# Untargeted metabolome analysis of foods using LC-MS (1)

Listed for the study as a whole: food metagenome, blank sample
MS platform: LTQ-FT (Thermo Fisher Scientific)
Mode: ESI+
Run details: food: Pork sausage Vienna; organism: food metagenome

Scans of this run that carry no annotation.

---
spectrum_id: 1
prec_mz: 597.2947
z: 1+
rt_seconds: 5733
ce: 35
Mz: [251.235,286.162,312.210,338.201,390.191,399.303,427.140,428.232,484.314,512.281,513.303]
h: [0.169,0.041,0.042,0.064,0.040,0.061,0.138,0.049,0.119,1.000,0.289]

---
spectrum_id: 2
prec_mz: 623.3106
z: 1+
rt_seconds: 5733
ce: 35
Mz: [227.069,312.225,364.374,453.132,510.375,520.338,538.264]
h: [0.086,0.361,0.061,0.140,0.236,0.042,1.000]

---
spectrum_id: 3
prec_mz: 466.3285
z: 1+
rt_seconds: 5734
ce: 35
Mz: [423.275,448.221]
h: [0.328,1.000]

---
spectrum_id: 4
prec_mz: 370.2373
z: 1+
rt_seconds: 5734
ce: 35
Mz: [135.063,148.960,173.107,185.238,215.202,248.169,255.167,257.134,264.869,283.161,310.732,352.238]
h: [0.438,0.077,0.044,0.041,0.446,1.000,0.801,0.160,0.051,0.405,0.051,0.058]

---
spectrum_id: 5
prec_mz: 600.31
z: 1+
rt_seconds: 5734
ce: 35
Mz: [251.260,252.111,366.229,367.266,383.308,392.267,393.253,401.145,429.201,451.328,485.441,486.349,487.424,496.215,513.269,514.281,515.332]
h: [0.053,0.053,0.887,0.171,0.057,0.154,0.046,0.121,0.089,0.098,0.040,0.107,0.050,0.076,0.139,1.000,0.251]

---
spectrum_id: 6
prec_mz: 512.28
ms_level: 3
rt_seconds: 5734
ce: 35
Mz: [166.064,191.975,338.283,345.204,351.415,352.376,362.351,371.019,383.158,385.240,399.156,409.212,427.090,484.181,494.222]
h: [0.057,0.055,0.415,0.114,0.053,0.041,0.046,0.053,0.051,0.043,0.408,0.085,1.000,0.317,0.073]

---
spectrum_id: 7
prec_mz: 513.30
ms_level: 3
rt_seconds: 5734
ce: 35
Mz: [251.166,306.114,311.106,328.358,337.282,338.274,339.185,345.543,349.104,365.234,382.357,384.221,391.413,400.230,401.644,427.152,428.246,430.340,471.334,483.626,485.414,495.331]
h: [0.069,0.077,0.063,0.056,0.090,0.312,0.702,0.082,0.083,0.246,0.070,0.083,0.077,0.217,0.058,0.313,1.000,0.070,0.164,0.103,0.852,0.201]

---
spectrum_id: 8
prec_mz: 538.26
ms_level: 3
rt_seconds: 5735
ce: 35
Mz: [226.956,279.204,293.268,313.080,331.151,364.117,378.071,390.190,407.241,409.402,411.052,416.337,425.252,427.330,435.240,453.190,494.406,510.378,520.341]
h: [0.049,0.050,0.041,0.061,0.045,0.051,0.054,0.048,0.050,0.090,0.070,0.112,0.368,0.048,0.110,1.000,0.047,0.430,0.199]

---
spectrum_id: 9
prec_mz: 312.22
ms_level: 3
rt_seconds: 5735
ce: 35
Mz: [111.880,227.034]
h: [0.068,1.000]

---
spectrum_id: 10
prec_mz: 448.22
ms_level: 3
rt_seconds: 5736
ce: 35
Mz: [155.000,181.084,250.978,265.441,292.365,293.296,294.305,307.184,405.339,430.489]
h: [0.167,0.064,0.118,0.042,0.361,1.000,0.400,0.041,0.069,0.045]

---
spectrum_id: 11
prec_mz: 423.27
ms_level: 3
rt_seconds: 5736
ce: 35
Mz: [152.837,155.082,172.967,223.419,251.304,297.310,307.315,311.273,367.382,392.214]
h: [0.174,0.081,1.000,0.345,0.114,0.117,0.132,0.159,0.195,0.191]

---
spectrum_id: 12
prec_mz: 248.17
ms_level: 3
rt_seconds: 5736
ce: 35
Mz: [132.906,135.000,160.880]
h: [0.070,1.000,0.110]

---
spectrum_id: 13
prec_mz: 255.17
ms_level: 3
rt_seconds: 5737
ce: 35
Mz: [90.958,118.915,132.852,134.834,159.013,161.119,172.847,185.075,187.003,189.054,213.122,225.021,227.079]
h: [0.257,0.098,0.732,0.350,0.093,0.358,0.511,0.558,0.273,0.113,0.239,0.238,1.000]

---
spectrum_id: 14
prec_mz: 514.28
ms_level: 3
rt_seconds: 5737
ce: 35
Mz: [235.161,251.117,263.094,279.087,307.221,310.348,338.234,340.393,346.286,348.224,366.245,374.434,383.213,385.265,392.273,401.341,411.322,429.057,429.825,470.288,486.361,496.291]
h: [0.101,0.063,0.093,0.106,0.097,0.186,0.137,0.065,0.102,0.149,0.888,0.068,0.207,0.127,0.399,0.682,0.256,1.000,0.222,0.299,0.561,0.396]

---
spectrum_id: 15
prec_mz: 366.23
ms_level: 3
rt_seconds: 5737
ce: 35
Mz: [134.878,173.978,175.001,188.118,202.090,203.145,207.191,214.249,216.140,230.075,231.180,232.156,253.254,279.081,281.172,338.356]
h: [0.075,0.157,0.048,0.087,0.304,0.209,0.043,0.107,0.045,0.579,1.000,0.099,0.071,0.059,0.058,0.099]

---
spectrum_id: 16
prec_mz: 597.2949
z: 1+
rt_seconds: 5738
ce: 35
Mz: [251.141,252.278,338.260,364.295,366.227,383.253,392.423,401.250,411.275,427.228,428.161,429.227,451.410,485.358,486.385,496.246,512.241,513.262,514.274]
h: [0.124,0.071,0.052,0.047,1.000,0.080,0.104,0.096,0.049,0.051,0.109,0.093,0.172,0.140,0.122,0.077,0.143,0.980,0.831]

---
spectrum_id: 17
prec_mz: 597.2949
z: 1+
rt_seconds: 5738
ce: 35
Mz: [251.177,312.294,338.203,390.273,399.190,427.142,484.337,512.239,513.245]
h: [0.192,0.040,0.068,0.064,0.049,0.139,0.107,1.000,0.340]

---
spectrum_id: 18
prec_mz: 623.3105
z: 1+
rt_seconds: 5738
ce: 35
Mz: [227.178,312.308,364.229,453.301,510.253,538.374]
h: [0.084,0.221,0.044,0.130,0.183,1.000]

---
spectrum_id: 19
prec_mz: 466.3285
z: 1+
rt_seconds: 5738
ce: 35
Mz: [423.193,448.284]
h: [0.318,1.000]

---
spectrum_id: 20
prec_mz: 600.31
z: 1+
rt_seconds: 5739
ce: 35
Mz: [279.192,366.219,367.262,383.296,392.231,393.364,401.276,411.213,429.224,451.439,452.393,486.353,496.380,513.229,514.304,515.278]
h: [0.046,1.000,0.241,0.079,0.130,0.065,0.140,0.049,0.098,0.124,0.059,0.161,0.068,0.049,0.799,0.241]

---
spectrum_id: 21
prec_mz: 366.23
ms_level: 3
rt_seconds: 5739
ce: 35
Mz: [135.031,147.036,162.187,174.048,188.149,202.197,203.276,207.274,225.151,230.322,231.144,242.111,255.175,264.250,336.250,338.169]
h: [0.166,0.097,0.040,0.075,0.058,0.115,0.125,0.068,0.056,1.000,0.733,0.068,0.057,0.066,0.049,0.059]

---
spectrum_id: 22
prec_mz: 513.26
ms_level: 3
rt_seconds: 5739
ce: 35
Mz: [162.109,308.144,310.257,338.227,339.207,363.257,365.276,371.199,372.556,374.210,377.096,382.355,383.282,384.260,391.388,399.365,400.081,427.381,428.273,429.378,485.432,495.268]
h: [0.074,0.072,0.188,0.321,0.240,0.072,0.299,0.100,0.116,0.123,0.136,0.143,0.076,0.092,0.279,0.412,0.243,0.670,1.000,0.197,0.659,0.150]

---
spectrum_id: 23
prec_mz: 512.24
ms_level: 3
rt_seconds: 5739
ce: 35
Mz: [338.303,343.207,345.071,351.267,364.304,371.220,383.319,385.404,390.318,399.249,401.273,427.195,468.253,470.159,484.347,494.376]
h: [0.537,0.045,0.083,0.060,0.140,0.065,0.042,0.047,0.080,0.356,0.078,1.000,0.058,0.056,0.573,0.059]

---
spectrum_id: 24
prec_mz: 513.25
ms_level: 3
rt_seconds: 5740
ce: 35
Mz: [166.160,192.188,319.259,338.445,339.151,344.428,352.427,353.194,363.326,365.127,368.167,371.373,387.420,399.265,400.106,400.863,427.182,428.213,428.869,469.337,485.243,495.378]
h: [0.048,0.193,0.062,0.222,0.233,0.054,0.078,0.085,0.048,0.137,0.075,0.056,0.062,0.070,0.416,0.055,0.275,1.000,0.073,0.101,0.865,0.077]

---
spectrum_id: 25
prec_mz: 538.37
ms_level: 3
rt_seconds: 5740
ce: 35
Mz: [199.425,227.034,277.299,290.466,362.321,364.347,378.435,388.094,390.310,397.246,411.314,416.276,423.144,425.158,435.070,453.147,455.182,494.360,510.348,520.329]
h: [0.041,0.220,0.055,0.047,0.086,0.055,0.062,0.058,0.064,0.051,0.075,0.048,0.076,0.472,0.091,1.000,0.070,0.169,0.570,0.133]

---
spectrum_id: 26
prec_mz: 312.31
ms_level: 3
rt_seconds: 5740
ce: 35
Mz: [112.038,197.224,227.056,294.301]
h: [0.049,0.041,1.000,0.043]

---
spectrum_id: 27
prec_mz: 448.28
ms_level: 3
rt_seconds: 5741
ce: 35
Mz: [151.211,153.158,154.991,168.199,224.236,226.280,251.061,253.085,278.988,292.151,293.305,294.444,312.332,350.301,378.338,405.147,430.389]
h: [0.065,0.117,0.210,0.081,0.063,0.041,0.441,0.061,0.155,0.180,1.000,0.251,0.085,0.095,0.045,0.161,0.149]

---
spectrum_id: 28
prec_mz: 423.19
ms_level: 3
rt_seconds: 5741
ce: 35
Mz: [154.933,172.859,192.962,246.142,250.897,267.528,289.555,352.973,366.654,367.386,404.404]
h: [0.366,1.000,0.195,0.040,0.213,0.214,0.098,0.046,0.483,0.161,0.255]

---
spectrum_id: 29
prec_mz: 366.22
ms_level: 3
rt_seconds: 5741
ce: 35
Mz: [134.976,135.990,146.841,160.231,175.231,188.187,201.929,203.108,214.248,216.146,217.216,230.214,231.129,232.152,244.296,253.479,280.085,281.238,338.200]
h: [0.205,0.040,0.079,0.059,0.156,0.053,0.157,0.063,0.122,0.126,0.052,0.614,1.000,0.190,0.053,0.061,0.059,0.045,0.091]

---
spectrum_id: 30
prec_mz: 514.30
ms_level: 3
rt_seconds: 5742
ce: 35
Mz: [251.141,265.040,279.170,281.153,325.878,338.454,339.105,361.044,366.125,373.351,378.499,383.367,385.302,387.043,392.154,398.724,401.182,411.155,428.219,429.278,486.275,496.220]
h: [0.164,0.217,0.485,0.223,0.165,0.178,0.107,0.226,0.981,0.210,0.135,0.257,0.457,0.278,0.623,0.162,0.979,0.507,0.194,1.000,0.547,0.379]

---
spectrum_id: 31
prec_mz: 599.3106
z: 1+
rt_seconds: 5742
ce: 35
Mz: [251.200,366.258,383.256,392.345,401.201,411.248,429.151,451.400,486.239,496.348,512.318,513.292,514.380]
h: [0.048,1.000,0.050,0.089,0.140,0.044,0.087,0.112,0.150,0.075,0.047,0.316,0.601]

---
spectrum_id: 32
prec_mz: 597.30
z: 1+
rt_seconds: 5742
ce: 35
Mz: [251.136,286.273,338.198,390.320,399.121,427.254,484.371,512.256]
h: [0.136,0.044,0.058,0.066,0.042,0.134,0.108,1.000]

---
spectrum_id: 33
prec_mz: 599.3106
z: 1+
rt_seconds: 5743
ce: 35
Mz: [366.238,367.243,383.204,392.213,401.301,411.292,429.200,451.325,486.285,487.339,496.310,514.249,515.287]
h: [1.000,0.275,0.057,0.140,0.141,0.051,0.092,0.129,0.140,0.054,0.054,0.759,0.182]

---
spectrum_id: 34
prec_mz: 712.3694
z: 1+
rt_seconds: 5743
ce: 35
Mz: [599.333]
h: [1.000]

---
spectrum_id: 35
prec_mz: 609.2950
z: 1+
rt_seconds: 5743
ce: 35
Mz: [376.245,453.257,461.275,524.249,538.223]
h: [0.052,0.092,0.052,1.000,0.682]

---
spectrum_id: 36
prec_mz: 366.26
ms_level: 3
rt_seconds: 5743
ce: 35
Mz: [135.035,146.923,161.149,188.088,202.153,203.129,214.148,216.170,222.760,230.054,231.092,242.066,250.192,253.051,281.110,338.421,348.370]
h: [0.173,0.080,0.042,0.041,0.244,0.093,0.071,0.105,0.054,0.528,1.000,0.076,0.054,0.085,0.119,0.047,0.111]

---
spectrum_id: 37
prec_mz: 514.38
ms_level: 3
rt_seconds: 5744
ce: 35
Mz: [174.947,177.045,187.110,279.213,307.129,309.250,325.994,339.307,366.357,371.089,373.242,383.255,385.159,392.265,393.341,401.231,411.216,429.170,431.394,486.301,496.270]
h: [0.046,0.041,0.040,0.163,0.172,0.074,0.067,0.060,0.307,0.045,0.169,0.112,0.208,0.402,0.054,1.000,0.356,0.988,0.041,0.227,0.344]

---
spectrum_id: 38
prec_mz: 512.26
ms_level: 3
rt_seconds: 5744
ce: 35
Mz: [255.058,332.845,338.269,345.271,364.220,381.277,399.238,401.418,427.218,470.440,484.348]
h: [0.058,0.043,0.436,0.072,0.063,0.092,0.300,0.051,1.000,0.075,0.549]

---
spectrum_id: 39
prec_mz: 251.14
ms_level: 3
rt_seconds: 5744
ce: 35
Mz: [166.002,168.096]
h: [1.000,0.061]

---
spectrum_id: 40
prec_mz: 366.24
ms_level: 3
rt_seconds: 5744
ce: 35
Mz: [123.122,134.934,143.987,146.844,175.112,176.002,178.284,192.336,202.055,203.061,214.131,216.088,230.136,231.135,232.192,234.273,265.065,280.272,282.106,324.407,332.487,338.292]
h: [0.045,0.378,0.060,0.163,0.178,0.067,0.087,0.079,0.236,0.143,0.257,0.051,1.000,0.864,0.223,0.073,0.057,0.055,0.045,0.067,0.048,0.130]

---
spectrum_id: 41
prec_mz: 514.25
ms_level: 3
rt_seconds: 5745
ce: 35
Mz: [204.024,211.171,237.008,253.138,279.218,281.106,307.459,326.189,336.409,341.120,353.127,366.371,379.093,385.208,387.144,392.275,400.662,401.275,411.089,429.276,486.304,496.316]
h: [0.102,0.102,0.081,0.169,0.417,0.145,0.137,0.104,0.071,0.070,0.093,0.631,0.080,0.107,0.084,0.702,0.219,0.764,0.313,1.000,0.504,0.696]

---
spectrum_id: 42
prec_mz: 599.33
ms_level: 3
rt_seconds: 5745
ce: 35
Mz: [366.284,383.327,392.324,401.156,411.222,429.226,451.398,486.352,496.307,514.343]
h: [1.000,0.079,0.122,0.164,0.048,0.057,0.110,0.066,0.075,0.577]

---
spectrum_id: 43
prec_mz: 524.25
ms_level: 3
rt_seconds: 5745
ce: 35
Mz: [322.256,348.196,425.219,435.330,453.163,496.357]
h: [0.095,0.052,0.249,0.104,1.000,0.349]

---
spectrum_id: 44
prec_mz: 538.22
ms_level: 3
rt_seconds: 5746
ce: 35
Mz: [187.046,362.306,364.316,397.159,425.197,435.255,453.244,510.284,520.217]
h: [0.057,0.089,0.052,0.080,0.359,0.074,0.873,1.000,0.098]

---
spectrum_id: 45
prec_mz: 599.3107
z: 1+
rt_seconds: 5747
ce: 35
Mz: [366.265,383.155,392.246,401.303,411.317,429.225,451.286,486.412,496.382,512.458,513.380,514.307]
h: [1.000,0.058,0.103,0.113,0.055,0.093,0.114,0.115,0.066,0.067,0.214,0.653]

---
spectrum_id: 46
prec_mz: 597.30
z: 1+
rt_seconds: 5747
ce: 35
Mz: [251.254,312.230,338.301,399.205,427.195,484.336,512.231]
h: [0.123,0.041,0.052,0.040,0.135,0.099,1.000]

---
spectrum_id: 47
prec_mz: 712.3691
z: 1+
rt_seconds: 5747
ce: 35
Mz: [599.418]
h: [1.000]

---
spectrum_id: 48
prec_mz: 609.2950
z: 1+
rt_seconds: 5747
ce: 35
Mz: [453.162,524.233,538.247]
h: [0.105,1.000,0.466]

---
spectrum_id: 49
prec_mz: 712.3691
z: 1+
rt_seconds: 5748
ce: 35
Mz: [599.317,600.355]
h: [0.384,1.000]

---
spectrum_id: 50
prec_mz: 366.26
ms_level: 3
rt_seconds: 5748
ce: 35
Mz: [134.998,146.923,174.068,188.110,202.217,203.247,209.175,214.206,216.125,230.080,231.175,244.088,253.055,338.388,348.405]
h: [0.287,0.054,0.078,0.087,0.429,0.100,0.046,0.191,0.147,0.507,1.000,0.061,0.063,0.088,0.090]

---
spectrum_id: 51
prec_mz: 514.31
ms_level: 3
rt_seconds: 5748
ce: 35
Mz: [148.946,172.942,241.024,278.951,307.288,312.208,338.202,364.307,366.150,371.341,375.301,383.094,385.179,387.260,392.297,401.226,411.154,428.410,429.230,431.163,486.300,496.265]
h: [0.079,0.054,0.111,0.072,0.060,0.077,0.060,0.135,0.575,0.089,0.067,0.125,0.222,0.090,0.624,0.534,0.393,0.085,1.000,0.065,0.318,0.497]

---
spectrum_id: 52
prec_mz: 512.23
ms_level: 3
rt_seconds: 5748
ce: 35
Mz: [310.251,338.327,345.152,351.202,362.170,364.421,371.163,399.281,409.323,427.218,468.234,484.263,493.980]
h: [0.040,0.270,0.135,0.047,0.041,0.063,0.099,0.305,0.088,0.744,0.045,1.000,0.057]

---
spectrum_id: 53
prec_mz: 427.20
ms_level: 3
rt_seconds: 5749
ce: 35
Mz: [146.872,160.725,223.151,239.183,247.063,253.207,255.331,263.319,277.304,287.025,290.997,305.200,343.281,351.336,367.117,371.165,381.179,385.198,391.306,392.441,399.206,409.273]
h: [0.054,0.111,0.130,0.097,0.170,0.104,0.061,0.076,0.162,0.191,0.073,0.354,0.053,0.056,0.084,0.440,0.821,0.353,0.182,0.161,1.000,0.520]

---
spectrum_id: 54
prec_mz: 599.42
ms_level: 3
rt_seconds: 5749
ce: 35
Mz: [366.301,383.337,392.289,401.234,411.230,429.258,451.406,486.371,496.166,514.262]
h: [1.000,0.074,0.137,0.097,0.058,0.085,0.085,0.093,0.056,0.647]

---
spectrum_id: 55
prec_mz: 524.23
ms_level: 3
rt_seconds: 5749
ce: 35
Mz: [187.114,322.163,348.123,397.362,425.283,435.184,453.161,496.379]
h: [0.062,0.117,0.075,0.052,0.404,0.074,1.000,0.559]

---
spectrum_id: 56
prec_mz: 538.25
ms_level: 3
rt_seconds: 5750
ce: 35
Mz: [187.035,201.254,242.079,331.291,336.259,362.248,388.410,389.823,397.301,399.430,425.242,452.634,453.242,510.426]
h: [0.072,0.058,0.042,0.062,0.291,0.094,0.053,0.042,0.070,0.051,0.432,0.082,1.000,0.825]

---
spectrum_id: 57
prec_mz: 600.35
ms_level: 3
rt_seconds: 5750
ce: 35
Mz: [265.189,366.224,367.295,374.244,383.172,392.305,393.331,401.189,402.163,411.476,412.419,429.199,430.185,451.558,452.549,477.344,486.353,487.469,514.248,515.264]
h: [0.087,1.000,0.420,0.054,0.066,0.108,0.096,0.155,0.071,0.042,0.046,0.055,0.077,0.082,0.081,0.045,0.144,0.087,0.531,0.415]

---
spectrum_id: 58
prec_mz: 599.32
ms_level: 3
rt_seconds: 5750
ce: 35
Mz: [264.824,362.854,366.341,367.506,373.150,385.364,392.253,401.174,451.402,477.418,486.251,496.484,514.340,515.323]
h: [0.071,0.060,1.000,0.196,0.062,0.040,0.117,0.155,0.165,0.117,0.171,0.164,0.552,0.080]

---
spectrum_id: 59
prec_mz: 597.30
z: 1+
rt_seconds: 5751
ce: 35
Mz: [251.210,427.269,484.289,512.287]
h: [0.086,0.103,0.097,1.000]

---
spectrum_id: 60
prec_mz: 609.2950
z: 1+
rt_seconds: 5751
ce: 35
Mz: [453.123,524.297,538.254]
h: [0.113,1.000,0.482]

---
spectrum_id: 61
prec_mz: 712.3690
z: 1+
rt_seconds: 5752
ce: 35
Mz: [599.327]
h: [1.000]

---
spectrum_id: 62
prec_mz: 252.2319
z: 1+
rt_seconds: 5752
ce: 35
Mz: [72.932,80.999,82.983,92.995,94.881,96.974,97.985,104.893,106.944,109.021,111.878,119.064,121.049,133.001,137.044,151.059,154.093,161.170,168.148,179.003,182.183,196.155]
h: [0.046,0.079,0.080,0.077,0.350,0.236,0.045,0.097,0.105,0.074,0.068,0.220,0.060,0.126,0.104,0.053,0.137,0.255,0.087,0.762,0.048,1.000]

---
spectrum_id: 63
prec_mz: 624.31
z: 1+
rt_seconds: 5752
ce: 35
Mz: [227.057,312.195,364.315,453.247,510.260,511.300,538.261,539.298]
h: [0.051,0.153,0.057,0.048,0.150,0.080,1.000,0.392]
